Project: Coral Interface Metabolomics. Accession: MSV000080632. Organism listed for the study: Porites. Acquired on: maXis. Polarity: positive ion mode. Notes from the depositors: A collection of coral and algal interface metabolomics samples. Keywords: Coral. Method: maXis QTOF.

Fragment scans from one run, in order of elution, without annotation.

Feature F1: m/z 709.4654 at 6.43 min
80.9743	318
195.0961	349
237.0109	327
286.0053	318
303.1888	435
322.2398	340
343.2247	3811
344.2271	1628
347.2265	463
361.2352	3953
362.2413	1061
366.2055	359
369.2396	354
371.2184	10000
372.2212	3572
373.2334	2014
387.2484	1982
388.2519	653

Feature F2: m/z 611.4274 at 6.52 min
121.0959	762
182.0253	1416
184.0411	2773
186.0360	654
195.1182	723
200.0416	1238
201.0363	1030
229.1599	753
289.2518	743
293.1800	693
295.1985	673
298.9949	713
317.2089	10000
318.2114	5308
319.2228	1337
329.2104	970
330.2154	961
551.2789	683

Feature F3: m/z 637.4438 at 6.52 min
187.1515	646
315.1919	1647
317.2092	10000
318.2124	2236
329.2043	926
341.2050	964
343.2246	3003
344.2297	842
347.2171	655
359.1827	917
545.2095	786
546.2219	842
552.2314	964
553.2466	767
561.2198	1113
564.4107	646
568.2141	646
621.2365	926

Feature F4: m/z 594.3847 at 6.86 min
65.9394	1556
99.0793	1233
167.1107	1328
168.0396	1214
181.1041	1385
184.0766	1802
185.0705	1214
231.1744	1347
233.1492	1992
275.1376	1195
319.2265	7305
320.2246	1878
367.7474	1366
375.2464	1689
393.2383	1233
445.2972	3321
446.2981	2562
594.3840	10000

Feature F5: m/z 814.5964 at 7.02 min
132.0430	1027
142.0243	928
265.1794	978
294.3154	1015
312.3230	1572
349.2768	4741
349.3393	1002
350.2755	1980
371.2463	1547
389.2575	891
393.2369	1312
411.2446	1102
435.3244	879
448.3294	903
466.3283	10000
467.3294	2810
488.3094	1436
516.3285	1002

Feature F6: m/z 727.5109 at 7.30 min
191.9117	381
194.9682	338
342.2637	330
343.2242	1230
352.9182	448
354.9123	393
357.2386	3486
358.2437	1459
375.2493	10000
376.2531	2783
377.2578	558
401.2573	311

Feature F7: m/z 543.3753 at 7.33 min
82.9448	717
96.0418	862
152.0074	784
183.1831	884
199.0668	750
204.0706	739
211.0468	762
218.0815	773
232.9366	717
234.1093	1310
251.0262	717
357.2455	851
388.2831	896
511.3491	3091
512.3548	1120
513.3615	1344
514.3629	1108
543.3760	10000

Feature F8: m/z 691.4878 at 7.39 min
91.0510	393
100.0393	411
107.0843	393
115.0768	429
177.0843	382
269.1690	452
285.1570	376
331.2272	916
337.1027	693
355.2242	10000
356.2283	5308
357.1471	493
357.2390	8584
358.2429	2361
375.2501	986
383.2545	581
385.2300	388
542.5933	482

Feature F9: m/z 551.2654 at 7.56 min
104.1041	558
149.8182	585
153.0103	576
190.8518	620
194.9989	768
196.1303	550
216.1019	567
236.1426	541
253.1696	620
463.2122	733
467.3386	593
474.2428	611
522.2897	567
523.2648	916
533.2573	2217
534.2529	1266
535.2483	689
551.2666	10000

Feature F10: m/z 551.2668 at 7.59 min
130.0949	979
175.1088	1191
179.0316	1158
269.9201	1109
271.1233	1125
307.1447	1207
380.1714	979
435.2166	963
463.2158	1093
473.2361	1028
474.3134	1240
480.2413	963
497.3410	1011
507.1954	1125
523.2844	1272
533.2532	2072
534.2606	2251
551.2655	10000

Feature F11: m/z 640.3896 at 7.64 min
262.2491	942
299.1972	1131
305.2057	3185
306.2110	1776
333.1963	1042
363.2773	1042
500.4798	4166
518.4933	3622
561.2527	1211
585.3605	1082
589.2373	1191
595.3979	2073
596.3983	1449
603.3597	2738
621.3755	10000
622.3774	2848
623.3685	1201
640.3886	7629

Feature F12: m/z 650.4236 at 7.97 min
96.0809	946
251.1653	917
267.9576	917
281.9855	829
283.1476	961
306.3150	859
315.2414	786
321.9402	786
337.1024	1528
339.1490	961
351.9001	931
385.2736	903
390.2527	903
485.0494	873
559.3456	917
588.4283	844
621.2900	815
650.4227	10000

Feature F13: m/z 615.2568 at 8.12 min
121.1001	835
135.9939	1018
161.1236	698
168.0368	641
183.1130	709
185.1333	721
240.1884	687
253.0553	801
277.1587	801
286.1896	675
301.1686	801
512.7020	778
524.2302	732
531.7073	652
539.2382	10000
540.2466	4097
540.3220	687
541.2482	1396

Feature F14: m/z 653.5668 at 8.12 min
105.0675	1038
152.0697	1023
163.1104	855
177.1662	931
204.9830	870
205.1681	1038
303.9333	886
314.1721	901
337.2699	8931
338.2760	2412
339.2868	10000
340.2898	1877
480.3256	1069
495.9619	947
551.2079	870
561.2264	916
564.2585	886
566.2292	962

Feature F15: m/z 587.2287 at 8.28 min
455.2248	737
481.2088	545
482.2104	609
483.2174	1400
484.2263	1017
485.2164	427
485.2427	496
487.2053	619
499.2131	815
509.1954	467
509.7227	462
511.2180	776
513.2144	624
527.2109	1852
529.2124	486
543.2340	1238
560.2432	491
587.2277	10000

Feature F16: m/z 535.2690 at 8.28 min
282.2758	503
434.2034	325
434.2459	321
435.2496	352
447.2186	755
448.2224	560
448.2634	360
462.2415	304
463.2787	334
463.3074	386
506.2299	360
507.2710	1700
508.2818	499
515.2473	516
516.2412	343
533.2592	560
533.3820	356
535.2690	10000

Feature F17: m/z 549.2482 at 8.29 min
209.1883	1332
270.7858	1238
306.7751	1370
421.2344	1558
464.2285	1594
476.2224	9941
477.2647	2495
478.1910	1201
487.2116	1351
489.2235	2307
503.2460	3545
504.2464	2947
505.2545	1914
521.2526	7373
521.3175	1257
522.2606	1670
547.3492	1257
549.2501	10000

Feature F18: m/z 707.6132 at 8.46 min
159.1138	1459
254.8229	1320
257.2275	1227
285.0542	1273
321.2515	1620
355.0612	1389
361.2647	1389
365.1365	1482
365.2010	1343
365.3007	10000
366.3073	2407
367.8117	1320
389.2315	1412
395.3142	1736
403.1187	1366
471.0192	1505
513.4811	1505
517.3713	1713

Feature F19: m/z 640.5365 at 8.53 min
331.2606	10000
332.2635	2610
333.2682	343
466.2368	338
503.2474	306
535.2726	815
536.2773	500
552.2765	1267
553.2775	528
561.2531	419
562.2468	364
579.2603	757
580.2691	414
621.2709	697

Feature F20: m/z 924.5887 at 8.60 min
95.0451	1823
123.1147	1439
224.0104	1606
235.0259	1559
240.8456	1367
258.8278	1534
291.1550	1390
365.1371	1462
365.3084	2422
447.2291	1487
501.2500	1367
616.7891	1750
645.2653	1870
758.7963	1390
921.9256	1462
922.0041	10000
923.0084	3669
924.5886	7700

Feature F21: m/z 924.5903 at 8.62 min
118.0897	795
188.1485	795
205.1631	989
207.1210	945
287.0084	779
310.2394	795
366.3656	1124
383.3722	840
456.7087	795
573.1584	1110
585.4088	1274
644.8976	884
675.5367	809
784.4399	825
922.0166	10000
922.1158	1274
923.0295	2668
924.5901	3823

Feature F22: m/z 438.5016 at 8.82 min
87.0498	1278
104.0005	1146
147.1124	1168
164.9281	1146
183.1130	1123
221.0770	1057
226.0525	1146
230.1385	1168
231.0562	1035
258.1145	969
269.3057	1168
292.2000	903
329.2422	1344
334.9477	947
367.3161	1013
397.3205	947
410.3709	925
438.5012	10000

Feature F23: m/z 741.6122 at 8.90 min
121.0978	1431
256.8161	984
312.7835	1339
314.7796	1636
316.7755	984
364.8190	1144
365.7788	1361
366.8126	1510
367.7834	1934
369.7790	1727
370.7376	1270
372.7350	1167
380.3121	4072
381.3249	1007
423.2135	1087
425.7333	984
439.3907	1716
741.6101	10000

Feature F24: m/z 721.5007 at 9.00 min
91.0510	673
93.0671	809
162.1297	684
177.0845	707
186.0978	764
224.1293	684
289.1707	798
289.2180	844
292.2074	707
301.1367	673
308.7596	809
347.9670	1072
350.9165	707
352.8179	787
352.9111	684
380.2293	833
609.4010	707
721.5005	10000

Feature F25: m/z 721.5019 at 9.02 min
85.0620	975
117.0698	1085
124.9410	1257
125.0810	912
149.0575	928
149.1303	944
246.9018	975
272.7882	1006
275.3221	975
299.9304	1085
347.8061	1022
347.9593	1399
376.7369	1022
423.2197	1415
548.8729	912
556.2558	1038
628.2454	928
721.5012	10000

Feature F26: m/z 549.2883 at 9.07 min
97.1006	790
125.0188	845
125.0543	615
127.0787	692
159.1190	703
191.1841	637
267.0794	648
270.3248	681
366.2316	703
436.2601	889
447.2228	878
448.2306	714
520.2607	703
521.2884	1559
522.2927	735
547.2606	801
547.2971	1054
549.2867	10000

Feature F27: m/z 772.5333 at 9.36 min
139.1067	807
152.0627	708
173.0605	733
185.1311	845
202.7725	708
254.8219	1180
256.8161	1230
260.8151	944
314.8056	758
318.7737	833
372.7448	956
423.2472	745
430.6995	1105
432.6967	1218
610.5567	870
713.5134	708
769.5176	758
772.5331	10000

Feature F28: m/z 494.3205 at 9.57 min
77.9268	931
124.9345	1060
133.0890	1220
244.8761	947
256.8170	1027
259.1990	1172
301.1335	1108
309.1034	2937
310.1013	1252
317.3203	1091
327.1077	947
362.9338	979
365.1701	10000
366.1663	2761
421.2293	4414
421.2737	1140
422.2720	931
477.2903	2263

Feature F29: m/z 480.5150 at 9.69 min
101.0581	643
138.9262	652
177.0847	594
189.0848	477
215.2351	526
219.1078	497
228.2303	1636
256.2616	555
257.2668	633
284.2952	506
285.3001	477
326.3461	506
337.1080	721
341.3567	516
423.2212	740
424.2161	584
448.3906	555
480.5139	10000

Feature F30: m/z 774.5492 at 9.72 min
140.8988	1040
159.1366	1456
207.8910	1136
242.8519	976
252.2310	1104
254.8203	896
315.0013	992
315.0295	960
366.8179	992
370.7351	1088
372.7398	1776
428.6818	1360
430.6909	960
434.6786	1104
436.6885	1120
477.3137	960
520.7007	1072
774.5522	10000

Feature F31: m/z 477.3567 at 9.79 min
82.9432	4150
102.0878	4219
107.0475	4014
123.0778	3945
123.1082	4285
153.0867	4966
169.1213	5444
184.8830	10000
229.1180	4285
242.8615	4082
253.0434	4150
256.2631	5444
293.1395	4421
293.2246	3809
314.7830	3877
475.1756	5034
475.3316	3809
477.3549	5103

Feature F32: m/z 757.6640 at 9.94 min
155.1768	2106
198.8595	3064
233.0218	2229
254.8248	4768
258.8148	2571
354.9268	2507
372.7385	5171
374.7407	3438
430.6956	3901
432.6904	4768
434.6928	3252
436.6830	3096
485.7003	2507
488.6522	10000
490.6527	5327
522.3712	2260
546.6171	3994
548.6090	2136

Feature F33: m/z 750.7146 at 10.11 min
196.8641	2004
367.7770	2284
370.7353	2424
371.7742	3076
372.7394	4663
374.7383	4033
376.7213	2191
427.7410	4778
428.7031	7412
429.7337	2424
430.6956	10000
431.7347	2145
432.6913	6436
434.6843	2634
483.6934	3777
485.7011	3054
486.6521	2891
488.6535	4197

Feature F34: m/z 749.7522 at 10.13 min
254.8230	1683
258.8122	1743
370.7428	4771
372.7367	7192
374.7362	6372
376.7332	3086
425.7341	3467
427.7417	3567
428.7018	4570
429.7367	3086
430.6966	10000
432.6950	4229
480.7389	4368
481.7055	2465
482.7427	1864
483.6986	3286
485.6960	2224
488.6621	2324

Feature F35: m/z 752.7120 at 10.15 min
198.8571	1461
254.8236	3025
256.8224	2214
370.7400	1780
374.7340	2605
376.7360	2170
425.7372	2620
428.7077	3950
429.7372	1418
430.6976	5469
432.6921	10000
434.6946	3242
482.7463	1708
485.7038	1866
486.6575	3069
488.6551	4919
490.6540	2185
540.7036	1577

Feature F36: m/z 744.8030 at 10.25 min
256.8150	1967
258.8153	2070
362.8320	2649
366.8214	1987
367.7816	4243
370.7416	5029
371.7802	2319
372.7377	10000
374.7319	2422
422.7876	2422
423.7476	2856
425.7407	4348
427.7442	1884
428.6974	2568
429.7316	1842
430.6967	2153
476.7426	2401
483.7028	1904

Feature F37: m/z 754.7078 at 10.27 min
133.0844	1804
254.8210	2673
314.7733	2239
370.7464	2152
425.4066	1522
427.7326	1718
428.7000	2588
430.6949	9390
432.6945	5737
436.6836	2065
453.7264	1609
483.6913	2065
485.7001	1782
486.6626	4216
487.6866	2305
488.6541	10000
490.6528	7324
494.6516	1587

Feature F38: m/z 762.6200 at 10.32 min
254.8220	3342
256.8222	4487
365.7762	2500
388.7115	3494
420.7787	2500
428.6959	3704
430.6993	5181
432.6917	5723
434.6980	6357
436.6933	3223
488.6554	2891
490.6509	5815
544.6112	2771
546.6164	8975
548.6097	10000
550.6102	5723
552.6010	2771
604.5721	2500

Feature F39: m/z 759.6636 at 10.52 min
211.0381	1670
254.8227	2737
256.8177	4829
260.8076	1589
314.7824	1871
370.7508	4768
374.7351	1992
376.7258	3582
428.6996	4165
432.6922	2495
434.6904	2957
436.6834	3462
488.6558	6157
490.6527	10000
546.6104	7666
548.6096	7524
550.6102	5190
587.5364	1530

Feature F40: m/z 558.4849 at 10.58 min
80.9458	1272
110.1027	859
112.0721	945
113.0676	842
198.8569	825
217.1377	1117
330.6730	859
337.1021	825
349.1945	1185
355.1819	825
357.1928	894
379.0405	1083
381.1760	825
383.1968	876
459.1372	911
501.3567	894
506.2692	997
558.4890	10000

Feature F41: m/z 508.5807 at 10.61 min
82.9541	1334
87.9743	1006
102.9695	1006
107.9647	1393
123.1147	1006
141.0760	1180
142.9403	1450
147.0598	1025
162.0640	1025
163.1489	1393
215.9004	1122
218.0907	1199
250.1865	1083
270.3187	1025
287.1732	1160
491.2598	1122
505.3348	1102
508.5803	10000

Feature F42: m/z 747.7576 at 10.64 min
196.8586	2191
254.8215	2411
256.8203	3684
258.8175	2490
369.7797	4263
370.7408	5498
371.7821	2351
372.7400	5161
374.7358	9644
376.7334	4065
422.7786	3467
425.7421	5117
428.7024	3486
429.7321	2330
430.6932	10000
432.6900	3286
480.7465	2271
483.6994	3486

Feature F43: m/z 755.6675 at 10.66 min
193.1050	2256
198.8592	1936
254.8188	2150
256.8199	6128
312.7892	1936
370.7413	2096
374.7365	2185
428.6964	2025
430.6961	3997
432.6933	6997
434.6920	4155
485.6942	3162
486.6559	3374
488.6546	10000
489.6877	2114
490.6540	7778
492.6504	2150
546.6147	2150

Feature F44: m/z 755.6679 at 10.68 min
196.8611	1997
256.8210	2496
314.7751	1963
372.7373	3794
374.7332	2462
380.7916	1963
428.7025	2778
430.6990	4893
432.6944	6523
434.6914	4492
436.6906	2812
482.7417	1847
485.6958	1930
486.6606	3044
488.6530	10000
490.6521	9751
544.6219	2412
548.6173	1914

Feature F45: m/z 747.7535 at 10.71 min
258.8209	1852
316.7763	2206
367.7754	1530
369.7794	1740
370.7402	2544
371.7724	4719
372.7333	10000
373.7652	1787
374.7352	8213
376.7337	2094
378.7335	1626
425.7395	2817
427.7390	3010
428.6995	3687
429.7313	1836
430.6956	3928
432.6894	2769
481.7012	3479

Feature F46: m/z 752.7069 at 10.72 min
256.8211	2351
258.8159	2137
371.7718	1725
372.7385	2443
374.7265	5098
376.7296	1542
427.7397	2061
428.6947	3267
430.6952	8750
432.6944	10000
434.6924	3970
436.6854	1511
483.6939	2000
485.6992	3923
486.6552	4946
488.6543	4885
490.6546	3435
541.6643	1710

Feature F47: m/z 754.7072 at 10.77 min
254.8235	1843
256.8192	2166
258.8190	1813
372.7364	2720
374.7356	2366
376.7327	2074
428.7004	3948
430.6982	10000
432.6953	9893
434.6926	4502
483.7066	2917
485.7003	2273
486.6585	4055
487.6993	2012
488.6573	9277
489.6900	1720
490.6529	6035
541.6589	1797

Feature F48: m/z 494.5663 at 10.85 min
97.0579	1300
138.9054	1259
147.0143	1237
195.0966	1279
209.0707	1259
211.0390	1130
242.2849	1300
244.1213	1088
255.1193	1130
256.2563	1365
270.3127	1172
309.1089	1343
333.1110	1428
343.8187	1407
385.1731	1172
393.7249	1151
401.9441	1151
494.5653	10000

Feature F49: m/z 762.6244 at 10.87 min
196.8635	3530
198.8586	2373
254.8231	2656
256.8188	3328
258.8155	2576
372.7393	3083
374.7414	2961
430.6969	3428
432.6940	5576
488.6573	4868
490.6552	5190
492.6522	7666
546.6144	5801
548.6160	10000
550.6124	3003
552.6057	3206
604.5689	2211
606.5654	2576

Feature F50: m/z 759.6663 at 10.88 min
254.8243	2422
256.8193	1927
258.8201	2174
372.7411	3262
374.7359	1813
428.6982	1598
430.7045	2651
432.6963	3442
434.6932	3311
436.6897	2372
486.6581	1813
488.6549	5620
490.6559	10000
494.6502	2800
544.6165	1879
546.6208	4399
548.6128	3872
604.5660	1747

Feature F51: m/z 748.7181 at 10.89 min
196.8682	1420
256.8213	1816
258.8180	2260
369.7785	1877
370.7396	1481
371.7784	2076
372.7375	5449
374.7342	8472
376.7308	1954
425.7402	1497
427.7439	3145
428.7013	4365
430.6987	10000
432.6966	3389
434.6922	2642
478.7610	1389
480.7434	1497
483.7029	1481

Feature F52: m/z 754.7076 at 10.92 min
254.8226	4963
256.8185	5742
258.8169	2590
314.7877	2917
374.7322	2137
428.6948	3079
430.6965	5796
432.6926	10000
434.6904	7246
436.6853	3188
483.7001	2700
485.6959	2482
486.6556	5723
487.6940	2156
488.6566	7427
489.6870	2211
490.6558	7266
544.6229	3115

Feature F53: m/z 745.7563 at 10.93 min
254.8208	2467
256.8167	3391
314.7764	2423
369.7785	4692
370.7405	6387
371.7790	6191
372.7364	10000
374.7327	9009
376.7258	2357
422.7834	2776
423.7419	2556
425.7408	6851
427.7407	3325
428.7017	4517
429.7344	2776
430.6942	3479
478.7493	3943
480.7407	2136

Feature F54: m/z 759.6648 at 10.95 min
254.8245	2522
256.8206	5581
316.7718	2255
370.7442	2277
372.7354	3035
374.7385	3081
428.7019	3081
430.6987	3884
432.6936	3059
434.6886	3950
436.6873	4106
485.7055	2299
488.6555	4285
490.6532	10000
494.6513	3862
546.6174	4353
548.6104	7388
550.6104	2209

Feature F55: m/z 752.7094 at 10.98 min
258.8105	1370
370.7406	2380
374.7375	2708
376.7329	2009
378.7982	1503
427.7390	1608
428.6996	5537
429.7362	1846
430.6981	7261
432.6930	10000
434.6910	5894
483.6971	2217
485.6965	2783
486.6568	3630
487.6928	2113
488.6518	6709
490.6537	4419
539.6691	1310

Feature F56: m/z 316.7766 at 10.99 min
82.9441	8545
105.0334	4465
131.0833	4272
140.9003	5342
142.9025	5342
169.0310	5630
176.9976	6021
178.0995	4370
189.0249	5630
198.8572	6309
200.1038	5146
243.1437	5342
252.2032	6406
255.1382	5630
256.1171	7280
278.1370	6406
315.1819	6797
315.1937	10000

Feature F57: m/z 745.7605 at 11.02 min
314.7858	2019
367.7827	4861
369.7787	2915
370.7423	9067
371.7743	2168
372.7372	10000
374.7369	3047
376.7394	1981
420.7915	1720
422.7874	2131
423.7483	1738
424.7838	1813
425.7417	3027
429.7316	1851
430.6974	4653
432.7069	2019
478.7487	2487
483.6974	1869

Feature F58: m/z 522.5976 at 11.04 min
80.9475	581
97.0675	602
104.0018	538
135.1263	538
140.8988	559
147.0147	720
165.0230	570
176.0623	581
203.0216	645
206.0921	527
231.1383	591
234.0183	645
249.9978	764
270.3317	645
271.9290	914
298.3423	688
450.2864	538
522.5962	10000

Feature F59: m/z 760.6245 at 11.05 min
254.8205	2319
256.8230	3191
258.8141	3596
314.7783	3191
372.7342	3042
376.7352	2340
428.6998	3916
430.6974	7148
432.6921	4829
486.6614	2852
488.6519	5938
490.6543	10000
545.6572	2319
546.6158	7212
548.6112	6978
550.6044	3638
602.5700	2256
604.5652	2830

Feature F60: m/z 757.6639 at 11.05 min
198.8596	1836
254.8219	2434
256.8214	3201
258.8171	3022
372.7395	2539
374.7320	1836
376.7343	1973
428.7023	2214
430.6964	4744
432.6933	5278
434.6892	4805
436.6900	2603
486.6589	2382
488.6529	7998
490.6535	10000
492.6514	3955
544.6127	1920
546.6093	4731

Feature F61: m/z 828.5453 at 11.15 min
77.0116	868
124.0919	1204
134.0170	856
147.0451	833
164.1143	753
165.1106	6665
166.0459	833
166.0966	10000
167.0935	1146
177.0183	741
196.8615	683
370.7382	1065
453.8362	753
455.8755	706
457.8257	1088
467.3770	741
548.6262	949
685.4227	914

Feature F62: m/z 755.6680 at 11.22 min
256.8223	1595
258.8152	1643
372.7387	3684
374.7405	2520
376.7347	1786
378.7411	1451
428.7003	2169
430.6949	5342
432.6947	7002
434.6903	3477
436.6916	3462
485.6975	1707
486.6577	2505
487.6877	2583
488.6547	10000
490.6548	5884
544.6155	2009
546.6155	3318

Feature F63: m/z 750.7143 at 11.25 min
254.8220	1742
258.8141	1884
370.7386	1790
372.7373	3125
374.7322	4426
423.7437	1868
427.7444	2778
428.7014	3516
429.7342	2576
430.6960	10000
432.6951	4993
434.6940	1492
481.6971	1602
482.7404	2213
483.6998	5210
485.6974	2355
486.6591	2622
488.6563	3171

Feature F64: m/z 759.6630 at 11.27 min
196.8639	1987
254.8219	2942
256.8179	3350
258.8137	2426
316.7740	1471
372.7397	2269
374.7282	1283
428.6940	2832
430.6905	2003
432.6908	5195
434.6865	2207
436.6901	2347
486.6583	1799
488.6519	6543
490.6513	10000
546.6130	7573
548.6105	6606
550.6056	1863

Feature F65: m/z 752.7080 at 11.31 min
198.8610	1487
254.8234	1664
258.8146	1583
372.7382	5186
374.7342	3909
376.7309	1340
427.7499	1422
428.6971	2795
430.6984	9126
431.7236	1470
432.6932	10000
434.6900	4702
483.7053	2908
485.6980	1825
486.6571	3569
487.6924	1550
488.6558	5977
490.6575	3733

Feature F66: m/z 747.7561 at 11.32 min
256.8182	3005
316.7705	2389
367.7828	2610
370.7433	3103
371.7741	2856
372.7365	10000
373.8109	2463
374.7328	8105
376.7322	6304
422.7759	3301
425.7383	6255
427.7351	9214
428.6969	5073
430.6942	9087
432.6932	4753
478.7483	5073
480.7401	3030
481.6979	4114

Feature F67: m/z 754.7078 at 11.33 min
254.8221	3137
256.8206	2627
258.8138	2803
314.7799	2177
372.7403	3372
374.7329	1785
376.7311	2294
428.6961	1863
429.7347	1921
430.6981	7236
432.6962	8096
434.6906	7822
485.6955	2764
486.6580	4412
487.6895	3098
488.6549	10000
490.6524	5410
546.6093	2451

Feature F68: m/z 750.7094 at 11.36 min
254.8257	1439
256.8199	1886
314.7774	1270
372.7360	5273
374.7343	3772
425.7439	1149
427.7397	1984
428.6989	4812
429.7332	1270
430.6938	10000
432.6919	5439
434.6899	1935
478.7497	1100
482.7320	1282
483.6991	2406
486.6594	1886
487.6877	1560
488.6557	1741

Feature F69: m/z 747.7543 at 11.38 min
254.8218	2128
256.8147	1895
316.7708	1414
318.7704	1708
367.7892	1925
370.7401	2019
372.7375	7207
374.7357	4395
376.0618	1335
376.7283	4409
423.7398	1724
425.7411	2034
427.7408	4751
428.6982	5918
430.6978	10000
478.7418	1460
480.7344	1957
482.7408	1770

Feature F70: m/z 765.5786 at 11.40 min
254.8213	8047
256.8187	7988
260.8198	3728
370.7452	3936
372.7403	9111
374.7337	4971
376.7273	3669
430.7011	3579
432.6930	10000
434.6922	8550
488.6540	7397
490.6523	6626
544.6155	3550
548.6135	7217
550.6118	7310
552.6100	3608
604.5741	5088
608.5738	5327

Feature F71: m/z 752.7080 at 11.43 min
198.8656	1144
254.8202	1497
256.8163	1638
314.7790	1356
320.7747	1003
370.7415	1144
372.7346	3997
374.7331	3320
376.7346	1653
427.7330	1257
428.7025	2006
430.6978	10000
432.6924	7261
434.6929	2218
485.6968	4111
486.6595	3645
488.6542	5977
490.6547	2910

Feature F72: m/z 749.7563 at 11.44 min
254.8224	4399
258.8262	2179
316.7731	2097
370.7366	2729
372.7393	5093
374.7328	10000
376.7802	2423
425.7470	3950
427.7391	3218
428.6989	5864
429.7318	2729
430.6960	9775
432.6941	7983
434.6931	3298
483.7001	3115
485.6943	2932
486.6556	2832
488.6546	4441

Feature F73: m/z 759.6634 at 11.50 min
260.8101	3020
312.7786	2864
316.7757	1835
372.7381	2214
428.6992	4429
430.6986	7939
432.6938	7227
434.6899	3311
436.6958	2505
436.7407	1879
486.6541	3804
488.6569	6733
490.6511	10000
544.6202	3735
546.6138	5190
548.6109	6533
550.6127	3245
604.5747	1835

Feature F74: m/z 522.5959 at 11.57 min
87.9760	579
115.0697	514
123.0397	597
151.0126	652
173.9978	496
189.1010	468
207.1036	478
222.1992	698
242.9263	606
256.8307	459
261.2866	615
290.9821	468
291.8407	661
317.2033	597
357.1476	670
484.8918	487
514.7848	652
522.5951	10000
